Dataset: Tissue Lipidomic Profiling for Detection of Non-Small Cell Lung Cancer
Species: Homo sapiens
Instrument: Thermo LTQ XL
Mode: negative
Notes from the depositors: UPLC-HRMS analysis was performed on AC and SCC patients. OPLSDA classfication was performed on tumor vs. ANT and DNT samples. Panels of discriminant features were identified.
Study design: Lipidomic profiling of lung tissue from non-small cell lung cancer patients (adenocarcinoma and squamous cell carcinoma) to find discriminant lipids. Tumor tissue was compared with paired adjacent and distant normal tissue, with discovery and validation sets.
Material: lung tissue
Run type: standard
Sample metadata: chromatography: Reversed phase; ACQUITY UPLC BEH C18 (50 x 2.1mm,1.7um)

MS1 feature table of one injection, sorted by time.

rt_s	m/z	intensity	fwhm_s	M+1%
362	253.0930	1.8e4	8	-
363	187.8604	3.0e4	9	-
363	123.0552	2.5e4	9	-
363	182.0786	2.3e4	9	-
363	340.2039	2.0e4	14	-
363	145.0034	1.7e4	11	-
364	187.0255	3.0e4	11	-
364	124.0029	2.9e4	85	-
364	258.9516	2.8e4	40	-
364	187.0507	2.7e4	16	-
364	435.0761	2.6e4	21	-
364	100.9323	2.5e4	8	-
364	135.9699	2.3e4	9	-
364	171.1020	2.2e4	8	-
364	286.9703	2.2e4	11	-
364	415.1100	2.1e4	9	-
364	159.1019	2.0e4	6	-
365	455.0621	3.2e4	34	-
365	528.0858	2.8e4	14	-
365	254.0140	2.7e4	12	-
365	151.0504	2.1e4	9	-
365	377.9113	1.7e4	6	-
366	498.7848	5.1e4	6	-
366	235.9262	4.4e4	13	-
366	230.9559	3.5e4	168	-
366	271.9573	3.4e4	7	-
366	208.0623	2.9e4	33	-
366	515.0585	2.2e4	8	-
366	238.0733	2.1e4	13	-
368	367.2647	3.0e4	52	-
368	215.0572	3.0e4	9	-
368	396.1129	2.5e4	18	-
368	130.0498	2.2e4	5	-
369	211.8824	3.5e4	12	-
369	707.1846	3.3e4	9	-
369	209.0827	3.0e4	7	-
369	127.0382	2.3e4	14	-
369	683.1222	2.0e4	9	-
369	299.2594	1.9e4	14	-
369	257.8427	1.6e4	9	-
370	548.1504	3.4e4	73	-
370	125.8990	3.2e4	56	-
370	310.0897	3.0e4	31	-
370	253.0203	2.9e4	19	-
370	148.0143	2.6e4	32	-
370	302.8201	2.6e4	39	-
370	166.0502	2.2e4	13	-
371	134.8936	3.1e4	125	-
371	135.0441	2.7e4	9	-
371	187.0143	2.6e4	56	-
371	453.0872	2.5e4	19	-
371	112.9897	2.1e4	25	-
371	307.0672	2.0e4	24	-
372	153.0185	3.0e4	25	-
372	158.8923	2.0e4	8	-
372	144.0446	1.7e4	11	-
373	143.0351	4.3e4	24	-
373	591.0774	3.5e4	36	-
373	173.0350	3.1e4	25	-
373	728.5331	2.9e4	47	-
373	116.9273	2.6e4	15	-
373	112.9520	2.6e4	20	-
373	294.9524	2.4e4	7	-
375	145.0506	5.5e4	26	-
375	323.0602	3.0e4	84	-
375	164.8947	2.7e4	27	-
375	179.0349	2.0e4	26	-
376	285.9675	3.4e4	14	-
376	446.9065	3.2e4	14	-
376	369.1213	3.1e4	35	-
376	224.0574	2.7e4	46	-
376	249.0786	2.5e4	7	-
376	202.0619	2.5e4	18	-
376	225.0415	2.4e4	11	-
376	342.1294	2.2e4	26	-
376	442.9977	2.1e4	19	-
376	218.0468	1.9e4	13	-
376	901.6258	1.9e4	12	-
377	537.1082	2.6e4	11	-
377	213.0778	2.3e4	31	-
377	102.9555	2.0e4	15	-
378	306.9195	3.1e4	14	-
378	193.0293	2.8e4	16	-
378	724.9114	2.7e4	21	-
378	357.9532	2.6e4	8	-
378	261.9871	2.5e4	9	-
379	796.5673	3.6e4	18	-
379	199.8495	2.2e4	6	-
380	150.0299	3.3e4	8	-
380	415.9254	2.9e4	11	-
380	184.8892	2.7e4	52	-
380	515.0579	2.7e4	14	-
380	514.8938	2.6e4	7	-
380	340.2037	2.5e4	5	-
380	524.0934	2.2e4	29	-
380	175.0506	2.0e4	15	-
382	294.1797	3.8e4	62	-
382	487.0271	3.4e4	160	-
382	201.0414	3.2e4	22	-
382	185.0816	3.2e4	67	-
382	117.0196	2.8e4	8	-
382	280.9972	2.5e4	28	-
382	220.0623	2.4e4	42	-
382	212.0575	2.4e4	12	-
382	176.0346	2.2e4	12	-
383	236.1053	2.9e4	36	-
383	222.0780	2.2e4	19	-
383	237.0780	2.0e4	11	-
384	324.8692	4.0e4	19	-
384	127.0026	3.0e4	128	-
384	169.0863	2.9e4	25	-
384	213.0415	2.5e4	18	-
384	300.9024	2.2e4	13	-
385	168.0560	3.4e4	18	-
385	360.9545	3.1e4	22	-
385	143.0704	2.8e4	20	-
385	161.8934	2.7e4	8	-
385	387.0105	2.6e4	15	-
386	326.8659	3.5e4	29	-
386	254.0140	2.5e4	29	-
388	239.9495	5.2e4	11	-
388	271.9573	4.5e4	8	-
388	183.0041	2.9e4	28	-
388	252.0388	2.8e4	21	-
388	195.0308	2.7e4	9	-
388	219.0090	2.3e4	12	-
388	363.0104	2.2e4	6	-
388	196.0512	2.1e4	25	-
389	187.0256	3.0e4	32	-
389	368.8900	2.5e4	8	-
389	121.0032	2.4e4	21	-
389	162.0482	2.2e4	14	-
389	226.9660	2.0e4	12	-
390	147.0297	3.0e4	27	-
390	212.0463	2.5e4	26	-
390	145.0861	2.2e4	15	-
390	225.0777	2.0e4	8	-
391	157.0399	4.2e4	68	-
391	167.9850	2.5e4	16	-
391	248.9729	2.1e4	24	-
391	528.0858	1.8e4	13	-
392	211.8823	3.4e4	67	-
392	112.9515	3.4e4	99	-
392	221.0465	3.1e4	13	-
392	232.9147	3.1e4	65	-
392	198.0305	2.5e4	8	-
392	206.0715	1.7e4	6	-
393	177.0187	2.9e4	38	-
393	415.1100	2.8e4	16	-
393	250.9649	2.8e4	19	-
393	294.9532	2.4e4	9	-
393	223.0456	2.4e4	13	-
393	664.5734	2.2e4	6	-
393	190.0616	2.1e4	12	-
393	139.0503	2.0e4	6	-
393	181.1379	1.8e4	25	-
395	162.0665	3.3e4	38	-
395	205.9185	3.0e4	21	-
395	253.0201	2.9e4	18	-
395	159.0556	2.5e4	24	-
395	249.0786	2.3e4	14	-
395	769.5474	2.2e4	19	-
395	225.9086	2.2e4	12	-
395	171.1020	2.1e4	22	-
396	742.5483	5.0e4	61	-
396	142.0499	1.9e4	8	-
397	675.5690	3.9e4	119	-
397	298.0040	2.4e4	28	-
397	514.8936	2.2e4	12	-
397	127.0376	2.0e4	14	-
398	215.0571	2.7e4	32	-
398	226.0732	2.5e4	8	-
398	353.9553	2.3e4	8	-
398	340.2038	2.3e4	12	-
398	310.0896	2.1e4	8	-
398	195.0307	1.8e4	7	-
398	225.7957	1.8e4	8	-
399	796.5673	3.1e4	35	-
399	306.9381	2.8e4	22	-
399	245.0710	2.2e4	11	-
399	161.8933	2.1e4	22	-
399	518.9901	2.0e4	13	-
399	545.0704	1.9e4	11	-
399	202.0617	1.5e4	8	-
400	143.0352	5.1e4	19	-
400	362.9414	3.4e4	56	-
400	581.0515	3.3e4	31	-
400	396.1128	2.9e4	21	-
400	125.8991	2.8e4	11	-
400	178.9482	2.2e4	12	-
402	134.0461	2.3e4	7	-
402	505.0991	2.2e4	11	-
402	311.2019	1.9e4	6	-
403	185.9683	3.4e4	26	-
403	259.9340	3.0e4	40	-
403	200.0461	2.8e4	46	-
403	258.9517	2.6e4	44	-
403	208.0722	2.1e4	12	-
404	159.0303	5.7e4	21	-
404	117.0545	3.1e4	28	-
404	180.0296	2.3e4	12	-
404	607.0424	2.2e4	25	-
404	135.0441	2.0e4	11	-
405	974.9776	3.7e4	32	-
405	225.0615	3.2e4	31	-
405	102.9555	2.7e4	21	-
405	212.0573	2.6e4	26	-
405	186.1130	2.5e4	31	-
405	222.8780	2.3e4	33	-
405	192.8898	1.8e4	13	-
406	181.0626	4.8e4	27	-
406	356.9517	4.7e4	20	-
406	699.5299	4.3e4	9	-
406	224.9991	3.2e4	135	-
406	631.5434	3.2e4	5	-
406	143.0347	3.1e4	20	-
406	143.0704	2.9e4	11	-
406	151.0503	2.8e4	14	-
406	326.8661	2.6e4	15	-
406	310.1319	2.5e4	8	-
406	387.0106	2.4e4	20	-
406	179.9805	2.3e4	8	-
406	286.9701	2.2e4	11	-
408	112.9980	3.3e4	41	-
408	124.9981	3.3e4	26	-
408	367.2647	3.1e4	82	-
408	648.5335	2.8e4	6	-
408	309.1743	2.8e4	31	-
408	127.0389	2.7e4	8	-
409	455.0622	4.3e4	15	-
409	255.0725	2.1e4	14	-
409	221.0297	2.0e4	20	-
409	199.8493	2.0e4	7	-
409	206.0715	1.9e4	8	-
410	173.0350	2.9e4	41	-
410	307.1458	2.6e4	27	-
410	528.0857	2.6e4	12	-
410	675.5694	2.6e4	22	-
410	213.0414	2.0e4	7	-
411	190.0617	2.8e4	12	-
411	219.0089	2.7e4	39	-
411	164.8354	2.3e4	9	-
411	185.0351	2.0e4	16	-
412	170.0463	3.0e4	11	-
412	191.0456	3.0e4	82	-
412	539.0545	2.7e4	25	-
412	193.0512	2.3e4	24	-
412	650.5565	2.2e4	8	-
412	392.9305	2.1e4	18	-
413	235.0626	3.5e4	56	-
413	123.0553	3.0e4	11	-
413	377.9113	2.8e4	7	-
413	249.0785	2.3e4	5	-
413	253.0443	1.8e4	9	-
415	212.0463	2.6e4	16	-
415	219.0515	2.5e4	87	-
415	524.0936	2.2e4	15	-
415	393.9435	2.0e4	19	-
415	170.0716	2.0e4	6	-
416	143.0352	4.3e4	28	-
416	178.9931	3.8e4	75	-
416	113.0173	3.7e4	163	-
416	306.9195	3.0e4	38	-
416	160.0144	2.9e4	12	-
416	514.8939	2.8e4	7	-
416	707.1844	2.8e4	12	-
416	289.0126	2.7e4	12	-
416	769.5476	2.7e4	11	-
416	191.0569	2.4e4	12	-
417	220.0626	2.6e4	33	-
417	124.0029	2.6e4	25	-
417	234.1581	2.3e4	19	-
418	174.0666	4.9e4	20	-
418	262.9787	3.4e4	94	-
418	221.8003	3.1e4	81	-
418	298.9577	2.4e4	26	-
418	257.8423	2.2e4	26	-
418	310.0898	2.2e4	16	-
418	345.0620	2.1e4	11	-
418	446.0768	1.8e4	9	-
419	331.0666	3.2e4	19	-
419	134.0461	2.8e4	13	-
419	290.0398	2.8e4	46	-
419	112.9897	2.6e4	14	-
419	198.0667	2.5e4	32	-
419	205.9184	2.2e4	19	-
419	297.0102	2.1e4	28	-
419	269.2126	1.5e4	8	-
420	121.0032	3.0e4	25	-
420	483.0972	3.0e4	14	-
420	226.0368	2.3e4	11	-
420	505.0992	2.3e4	13	-
420	221.0824	1.9e4	12	-
420	236.0576	1.8e4	12	-
422	188.8871	4.0e4	73	-
422	164.8948	3.4e4	39	-
422	285.9673	3.0e4	33	-
422	152.0636	2.6e4	27	-
422	213.0778	2.6e4	19	-
422	241.0930	2.5e4	34	-
422	196.0511	2.5e4	22	-
422	125.0233	2.2e4	44	-
422	175.0507	2.2e4	8	-
422	280.9898	2.2e4	9	-
422	301.0851	2.1e4	11	-
422	190.0253	2.0e4	11	-
423	795.5640	5.9e4	41	-
423	185.9682	4.0e4	25	-
423	292.0556	3.8e4	13	-
423	153.0296	3.2e4	54	-
423	201.0774	3.0e4	44	-
423	158.8923	2.9e4	55	-
423	187.0144	2.9e4	42	-
423	326.8660	2.7e4	7	-
423	288.9367	2.6e4	7	-
423	150.0300	2.6e4	20	-
423	363.0105	2.6e4	16	-
423	127.0379	2.3e4	11	-
423	139.0390	1.9e4	9	-
424	254.0140	2.9e4	25	-
424	201.0413	2.4e4	25	-
424	255.0725	2.1e4	7	-
425	135.0553	4.2e4	47	-
425	427.1296	3.4e4	26	-
425	124.9981	2.8e4	36	-
425	353.9552	2.6e4	22	-
425	369.1212	2.4e4	11	-
425	342.1294	2.4e4	24	-
425	280.9973	2.3e4	39	-
425	176.0347	2.0e4	13	-
425	222.0419	1.9e4	18	-
426	225.0614	3.3e4	19	-
426	187.0507	2.3e4	11	-
426	130.0499	2.3e4	51	-
428	415.9256	3.1e4	33	-
428	515.0581	2.6e4	28	-
428	205.0251	2.4e4	46	-
428	253.0446	2.3e4	15	-
428	396.1128	2.1e4	24	-
428	689.5855	1.6e4	11	-
430	224.0575	2.8e4	26	-
430	169.0148	2.6e4	18	-
430	151.0504	2.5e4	25	-
430	362.9414	2.2e4	8	-
430	514.8942	2.0e4	11	-
431	138.8591	2.9e4	8	-
431	221.0296	2.6e4	20	-
431	134.0461	2.4e4	7	-
431	253.0202	2.2e4	25	-
431	138.0276	1.6e4	12	-
432	125.0345	2.6e4	53	-
432	157.0862	2.2e4	12	-
432	325.9562	2.2e4	13	-
432	199.8496	2.1e4	13	-
433	728.5330	2.7e4	27	-
433	724.9110	2.5e4	32	-
435	455.0622	3.5e4	22	-
435	258.9517	2.8e4	28	-
435	333.9387	2.6e4	12	-
435	437.0421	2.4e4	9	-
435	179.9805	2.4e4	27	-
435	331.9729	2.0e4	19	-
436	683.1226	2.8e4	8	-
436	103.0388	2.7e4	79	-
436	148.0143	2.5e4	16	-
436	170.0716	2.5e4	16	-
436	198.9413	2.4e4	14	-
436	178.0615	2.3e4	13	-
436	222.0782	1.8e4	12	-
437	145.0503	5.3e4	16	-
437	166.0139	3.9e4	65	-
437	116.9273	3.0e4	59	-
437	193.0294	2.6e4	54	-
437	247.8099	2.6e4	9	-
437	201.0413	2.4e4	28	-
437	273.0611	2.4e4	19	-
437	170.0463	2.1e4	24	-
437	340.2038	2.1e4	22	-
437	210.0418	2.0e4	13	-
438	216.0071	3.8e4	84	-
438	160.0144	2.8e4	32	-
438	166.0502	2.4e4	9	-
438	326.8661	2.3e4	18	-
438	134.0237	2.2e4	21	-
438	181.1378	1.8e4	12	-
438	219.8784	1.7e4	18	-
439	289.0127	3.8e4	15	-
439	177.0187	3.6e4	47	-
439	150.0300	3.3e4	24	-
439	327.0716	3.0e4	24	-
439	369.1215	2.2e4	6	-
439	215.0570	2.2e4	13	-
440	707.1846	2.8e4	34	-
440	153.0184	2.2e4	18	-
442	143.0348	4.3e4	33	-
442	607.0443	2.8e4	14	-
442	187.0373	2.3e4	9	-
442	280.9897	2.2e4	7	-
443	171.8335	5.1e4	48	-
443	591.0780	3.1e4	40	-
